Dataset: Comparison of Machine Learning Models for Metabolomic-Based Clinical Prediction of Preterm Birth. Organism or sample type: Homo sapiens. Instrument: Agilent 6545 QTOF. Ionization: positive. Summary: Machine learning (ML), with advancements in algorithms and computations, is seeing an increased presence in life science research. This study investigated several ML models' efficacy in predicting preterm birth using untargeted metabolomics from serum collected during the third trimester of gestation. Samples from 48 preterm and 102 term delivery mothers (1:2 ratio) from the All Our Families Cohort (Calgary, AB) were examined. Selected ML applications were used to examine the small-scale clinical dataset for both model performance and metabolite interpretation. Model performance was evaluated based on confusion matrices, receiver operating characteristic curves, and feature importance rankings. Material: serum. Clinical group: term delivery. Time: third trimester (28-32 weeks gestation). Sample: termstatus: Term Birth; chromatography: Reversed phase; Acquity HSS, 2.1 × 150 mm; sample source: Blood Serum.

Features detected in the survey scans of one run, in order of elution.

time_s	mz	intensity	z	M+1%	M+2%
673	228.232	8.4e2	-	-	-
673	545.306	7.5e2	-	-	-
674	574.895	1.5e3	1	24	-
674	581.364	8.6e2	-	-	-
674	480.336	8.6e2	-	-	-
674	577.372	2.3e3	2	63	-
676	672.432	9.1e2	2	63	-
677	349.176	1.1e3	-	-	-
677	391.186	8.4e2	-	-	-
679	439.188	1.4e3	1	26	-
679	211.111	7.7e2	-	-	-
680	460.299	2.1e3	1	19	-
680	509.307	1.0e3	1	30	-
681	555.359	2.1e3	2	62	-
681	321.239	1.2e3	-	-	-
681	460.801	1.0e3	-	-	-
681	553.383	8.6e2	-	-	-
681	361.176	1.3e3	1	27	-
681	650.921	7.5e2	-	-	-
682	457.822	1.3e3	-	-	-
683	552.881	1.5e3	1	25	-
683	650.420	1.1e3	-	-	-
684	524.369	1.9e3	-	-	-
685	644.492	8.8e2	-	-	-
685	271.166	8.5e2	-	-	-
686	649.447	1.2e3	1	42	-
686	182.961	9.8e2	-	-	-
687	313.212	3.3e3	1	20	-
687	605.422	1.8e3	-	-	-
687	479.260	9.8e2	1	33	-
688	530.868	1.2e3	-	-	-
688	600.466	1.1e3	-	-	-
688	327.228	8.2e2	-	-	-
689	533.346	1.8e3	-	-	-
689	556.440	1.2e3	-	-	-
689	628.908	7.6e2	2	42	-
689	561.396	2.2e3	1	30	-
690	533.848	1.1e3	2	41	-
690	531.370	8.7e2	-	-	-
691	512.414	1.2e3	1	37	-
691	325.212	1.2e3	-	-	-
691	353.172	8.9e2	-	-	-
692	438.286	1.3e3	-	-	-
692	628.406	1.1e3	-	-	-
693	517.369	2.3e3	1	24	-
693	473.343	2.1e3	-	-	-
693	233.189	1.1e3	-	-	-
694	468.387	8.2e2	-	-	-
694	429.317	1.5e3	1	28	-
695	105.953	1.7e3	-	-	-
695	385.290	8.9e2	-	-	-
696	512.502	3.0e3	1	32	-
698	606.393	1.0e3	2	72	-
699	511.333	1.6e3	2	54	-
700	223.988	1.1e3	-	-	-
700	508.855	9.5e2	-	-	-
700	201.975	1.0e3	-	-	-
701	228.232	5.9e3	1	12	-
702	311.218	7.4e2	-	-	-
703	549.338	2.7e3	1	32	-
704	493.275	1.2e3	1	33	-
706	489.321	9.5e2	2	66	-
706	297.239	2.5e3	1	16	-
706	315.228	2.0e3	1	19	-
706	341.265	1.5e3	-	-	-
706	385.291	9.7e2	-	-	-
707	584.380	1.1e3	2	59	-
707	199.169	3.8e3	1	15	-
707	371.172	8.1e2	-	-	-
708	111.116	2.7e3	1	11	-
708	332.278	1.2e3	1	26	-
711	313.234	1.3e3	-	-	-
711	359.149	9.1e2	-	-	-
715	466.533	2.2e3	1	37	-
715	449.228	1.1e3	-	-	-
715	562.367	9.6e2	-	-	-
715	145.985	7.3e2	-	-	-
715	472.304	1.0e3	-	-	-
716	279.231	9.5e2	-	-	-
716	335.150	3.1e3	1	21	35
717	391.175	7.2e2	-	-	-
717	473.286	1.7e3	1	27	-
720	663.463	9.7e2	1	28	-
720	311.254	2.9e3	1	19	-
720	540.533	4.0e3	1	33	7
721	355.280	1.5e3	-	-	-
721	619.437	1.5e3	1	32	-
722	614.481	1.2e3	1	32	-
722	498.377	8.9e2	-	-	-
722	509.379	3.0e3	1	25	-
722	489.353	2.0e3	1	25	-
722	497.283	1.3e3	1	29	-
723	475.301	4.9e3	1	25	6
723	460.362	2.3e3	1	32	-
723	90.976	1.5e3	-	-	-
723	531.365	1.4e3	-	-	-
723	140.068	1.4e3	-	-	-
723	563.354	1.1e3	1	25	-
723	527.255	1.0e3	-	-	-
723	470.346	7.7e2	1	37	-
723	226.950	2.6e3	-	-	-
723	533.379	1.9e3	1	34	-
723	432.330	1.4e3	1	40	-
723	487.338	1.3e3	1	31	-
723	326.161	1.3e3	-	-	-
723	461.322	1.2e3	-	-	-
723	415.304	1.1e3	-	-	-
723	513.352	8.1e2	-	-	-
723	421.109	7.5e2	-	-	-
723	491.368	7.4e2	-	-	-
723	575.411	2.1e3	1	33	-
723	570.456	1.3e3	1	29	-
724	537.339	9.5e2	1	40	-
724	475.337	7.7e2	-	-	-
724	485.111	3.4e3	1	40	23
724	507.363	9.0e2	1	33	-
725	526.429	1.4e3	1	31	-
725	531.384	2.3e3	-	-	-
726	507.291	2.0e3	1	25	-
727	482.403	9.0e2	-	-	-
727	487.358	2.1e3	1	29	-
728	443.333	2.1e3	1	26	-
729	399.306	1.2e3	-	-	-
729	103.955	4.1e3	-	-	-
730	124.087	2.1e3	-	-	-
730	122.096	1.1e3	-	-	-
732	495.568	2.5e3	1	18	-
733	373.210	5.4e3	1	18	-
733	329.246	4.6e3	1	23	-
733	441.199	1.2e3	1	30	-
733	563.354	4.0e3	-	-	-
733	453.153	7.7e2	1	40	42
733	586.429	7.6e2	1	39	-
734	123.091	2.4e3	-	-	-
734	564.357	1.0e3	-	-	-
736	311.149	1.7e3	1	22	34
736	352.177	4.4e3	1	16	30
737	118.122	1.5e3	-	-	-
737	520.580	9.8e2	1	36	-
738	115.963	1.4e3	-	-	-
739	490.351	2.6e3	-	-	-
740	100.956	2.0e3	-	-	-
741	809.500	1.6e3	1	39	-
741	467.275	1.0e3	1	35	-
741	508.580	8.6e2	1	37	-
742	513.352	8.6e2	-	-	-
742	305.246	4.1e3	1	20	-
742	349.210	2.2e3	1	24	-
742	429.153	1.8e3	1	26	-
742	487.337	1.3e3	1	32	-
742	417.198	1.0e3	-	-	-
742	539.368	7.4e2	-	-	-
742	140.067	1.9e3	-	-	-
742	365.160	1.1e3	-	-	-
742	491.364	8.3e2	-	-	-
743	541.384	8.2e2	1	37	-
743	485.322	9.9e2	1	35	-
745	568.564	1.0e3	-	-	-
745	114.956	1.1e3	-	-	-
746	85.941	1.2e3	-	-	-
746	243.883	1.3e3	-	-	-
747	99.968	2.7e3	-	-	-
747	139.987	1.9e3	-	-	-
747	381.203	1.4e3	-	-	-
747	284.910	8.7e2	-	-	-
747	142.991	8.4e2	-	-	-
747	140.995	1.9e3	-	-	-
747	126.967	1.3e3	-	-	-
747	101.964	1.2e3	-	-	-
747	141.983	8.3e2	-	-	-
748	548.393	1.3e3	1	43	-
748	451.301	1.2e3	1	21	-
749	525.317	5.3e3	1	26	6
749	140.067	2.7e3	-	-	-
749	341.159	1.0e3	-	-	-
749	581.376	8.5e2	-	-	-
749	507.364	7.8e2	-	-	-
750	485.320	4.0e3	1	27	-
750	226.950	2.6e3	-	-	-
750	515.368	2.1e3	1	26	-
750	405.153	1.8e3	1	22	42
750	533.379	1.5e3	1	29	-
750	633.468	1.5e3	1	43	-
750	343.220	1.4e3	-	-	-
750	325.210	1.3e3	1	22	-
750	491.368	1.1e3	1	25	-
750	507.302	1.0e3	1	32	-
750	707.374	9.9e2	-	-	-
750	393.197	9.7e2	-	-	-
750	517.384	9.5e2	1	44	-
750	303.228	7.9e2	-	-	-
750	539.367	7.8e2	1	38	-
750	537.350	7.7e2	-	-	-
750	354.299	7.4e2	-	-	-
750	559.395	4.1e3	1	26	-
750	513.353	3.3e3	1	26	-
750	90.976	2.0e3	-	-	-
750	437.192	1.8e3	1	25	-
750	398.263	1.1e3	-	-	-
750	353.264	8.8e2	-	-	-
750	524.602	7.4e2	-	-	-
750	557.378	4.1e3	1	29	-
750	511.335	2.1e3	1	26	-
750	461.322	9.7e2	-	-	-
751	487.338	5.9e3	1	25	-
751	281.246	1.4e3	1	22	-
751	541.384	1.1e3	1	40	-
751	579.359	8.9e2	1	37	-
751	477.353	8.8e2	-	-	-
751	425.135	8.6e2	-	-	-
751	561.411	5.8e3	1	28	17
751	509.319	1.9e3	-	-	-
751	509.379	5.8e3	1	25	-
751	531.362	2.3e3	1	27	-
751	583.392	1.6e3	1	29	-
751	635.483	1.3e3	1	38	-
753	577.370	1.3e3	1	32	-
753	381.203	1.3e3	-	-	-
756	98.961	4.9e3	-	-	-
756	85.941	1.1e3	-	-	-
757	101.964	1.0e3	-	-	-
757	143.959	5.3e3	-	-	-
757	140.995	1.8e3	-	-	-
757	115.963	1.1e3	-	-	-
758	186.980	3.2e3	1	11	16
758	145.954	2.0e3	-	-	-
758	100.956	1.7e3	-	-	-
758	99.968	2.4e3	-	-	-
758	548.611	8.2e2	-	-	-
758	142.991	7.7e2	-	-	-
759	139.988	1.6e3	-	-	-
759	536.611	8.3e2	-	-	-
759	243.883	1.5e3	-	-	-
759	114.956	1.0e3	-	-	-
759	284.910	9.0e2	-	-	-
764	502.350	7.3e2	1	39	-
765	487.338	3.5e3	1	27	-
765	561.411	4.2e3	1	32	-
765	541.384	7.3e2	-	-	-
766	409.327	1.4e3	-	-	-
766	491.308	7.5e2	-	-	-
767	535.324	1.2e3	1	31	-
767	558.397	7.6e2	-	-	-
768	460.267	1.2e3	1	36	-
771	502.387	1.4e3	1	28	-
774	469.387	5.2e3	1	25	-
775	514.445	3.3e3	1	27	-
775	521.418	2.4e3	1	36	-
777	582.205	9.4e2	1	49	-
777	584.486	1.8e3	1	34	-
777	559.129	1.1e3	1	41	37
778	539.428	8.4e2	-	-	-
778	554.174	7.9e2	1	51	-
778	605.375	2.2e3	1	34	-
778	535.333	1.3e3	1	28	-
778	537.411	2.7e3	1	30	-
778	541.384	2.2e3	1	56	-
779	90.976	3.0e3	-	-	-
779	511.335	2.1e3	1	27	-
779	519.306	2.1e3	1	29	-
779	140.068	2.0e3	-	-	-
779	559.394	1.8e3	1	28	-
779	613.367	1.6e3	-	-	-
779	243.941	1.4e3	-	-	-
779	535.395	1.1e3	1	32	-
779	557.377	7.5e2	-	-	-
779	519.400	7.3e2	-	-	-
779	543.399	1.9e3	1	28	-
779	493.325	1.8e3	1	33	-
779	537.350	1.5e3	-	-	-
779	613.442	1.1e3	-	-	-
779	633.468	8.5e2	1	39	-
779	565.381	7.4e2	-	-	-
779	635.483	8.0e2	1	44	-
780	607.390	5.4e3	1	30	7
780	675.377	9.4e2	-	-	-
780	226.951	5.5e3	-	-	-
780	158.963	2.7e3	-	-	-
780	515.368	4.6e3	1	29	-
780	437.192	1.7e3	-	-	-
780	294.937	8.2e2	-	-	-
781	107.967	1.1e3	-	-	-
781	539.367	1.1e3	-	-	-
781	449.140	7.9e2	-	-	-
781	517.383	1.0e3	1	35	-
783	395.219	5.3e3	1	17	34
785	99.968	1.4e3	-	-	-
785	469.387	1.2e3	1	30	-
785	90.507	1.1e3	-	-	-
785	184.985	4.0e3	-	-	-
785	103.955	2.8e3	-	-	-
785	98.961	2.3e3	-	-	-
785	143.959	2.3e3	-	-	-
785	186.980	1.3e3	-	-	-
785	145.954	1.1e3	-	-	-
785	139.988	7.4e2	-	-	-
785	514.445	1.8e3	1	33	-
785	140.995	9.0e2	-	-	-
786	406.328	3.9e3	1	25	-
787	535.333	1.5e3	1	28	-
787	511.335	9.3e2	1	31	-
788	489.353	3.2e3	1	27	-
788	90.976	2.2e3	-	-	-
788	639.455	1.8e3	-	-	-
788	493.325	1.5e3	1	34	-
788	457.325	7.4e2	-	-	-
788	617.473	4.3e3	1	29	14
788	557.377	2.8e3	-	-	-
788	637.439	1.1e3	1	43	-
788	615.458	4.7e3	1	29	-
788	589.442	4.3e3	-	-	-
788	541.384	1.6e3	1	29	-
788	611.424	1.4e3	1	33	-
788	495.340	7.7e2	-	-	-
788	567.398	7.6e2	-	-	-
789	517.384	3.2e3	1	23	-
789	515.367	1.4e3	1	33	-
789	543.400	1.4e3	1	36	-
789	613.441	1.0e3	1	42	-
789	545.415	8.2e2	-	-	-
789	565.381	7.5e2	1	44	-
789	140.067	2.2e3	-	-	-
789	463.374	2.0e3	1	29	-
789	561.410	1.7e3	1	31	-
789	539.366	1.5e3	1	33	-
789	517.347	1.5e3	1	32	45
789	633.467	7.9e2	1	38	-
789	558.381	7.4e2	-	-	-
789	590.445	1.4e3	1	35	-
789	558.471	1.3e3	1	40	-
789	586.502	1.2e3	1	35	-
789	675.376	1.1e3	1	36	-
790	281.247	8.5e2	-	-	-
790	423.343	8.1e2	-	-	-
791	407.168	1.0e3	-	-	-
792	339.181	2.3e3	1	18	34
800	460.267	1.3e3	1	33	-
800	409.234	8.1e2	-	-	-
810	409.234	9.4e2	-	-	-
824	365.134	1.4e3	-	-	-
830	122.096	9.6e2	-	-	-
831	103.955	4.3e3	-	-	-
836	245.879	1.1e3	-	-	-
839	243.883	2.7e3	-	-	-
847	639.455	1.4e3	1	32	-
847	541.382	9.7e2	-	-	-
847	595.491	7.3e2	1	47	-
847	341.197	1.2e3	-	-	-
847	640.549	2.4e3	1	37	-
848	542.476	3.4e3	1	30	-
848	382.223	1.4e3	-	-	-
854	396.346	1.1e3	1	28	-
854	418.327	1.4e3	-	-	-
854	441.403	1.1e3	1	30	-
857	105.953	1.7e3	-	-	-
867	413.264	9.0e2	-	-	-
870	245.879	1.2e3	-	-	-
870	286.905	1.0e3	-	-	-
871	393.296	1.6e3	1	29	-
875	629.232	2.0e3	1	35	-
876	607.250	2.8e3	1	29	-
876	603.220	1.6e3	1	37	-
876	605.234	1.1e3	1	38	-
877	617.473	9.8e2	1	35	-
877	642.564	1.1e3	1	29	-
877	867.368	8.7e2	1	61	-
878	285.121	2.0e3	-	-	-
878	641.188	5.0e3	1	34	-
878	637.157	7.4e2	1	45	-
879	643.186	1.8e3	1	33	-
882	185.988	1.8e3	-	-	-
883	128.962	1.8e3	-	-	-
883	338.341	4.0e3	1	19	-
884	187.983	1.2e3	-	-	-
884	124.964	3.6e3	-	-	-
885	160.949	2.8e3	-	-	-
885	84.945	2.1e3	-	-	-
885	126.967	4.1e3	-	-	-
885	138.980	2.2e3	-	-	-
885	245.879	2.1e3	-	-	-
885	78.999	1.5e3	-	-	-
885	111.020	1.1e3	-	-	-
885	125.972	1.0e3	-	-	-
885	86.941	9.7e2	-	-	-
885	114.956	5.2e3	-	-	-
885	85.941	4.8e3	-	-	-
885	101.964	4.2e3	-	-	-
885	284.910	3.7e3	1	16	-
885	102.954	1.1e3	-	-	-
885	147.952	1.1e3	-	-	-
885	615.537	1.0e3	-	-	-
885	165.990	7.5e2	-	-	-
886	142.991	3.0e3	-	-	-
886	91.008	2.3e3	-	-	-
886	92.503	1.8e3	-	-	-
886	92.006	1.4e3	-	-	-
886	57.934	1.4e3	-	-	-
886	162.944	1.3e3	-	-	-
886	252.972	1.2e3	-	-	-
886	70.495	1.0e3	-	-	-
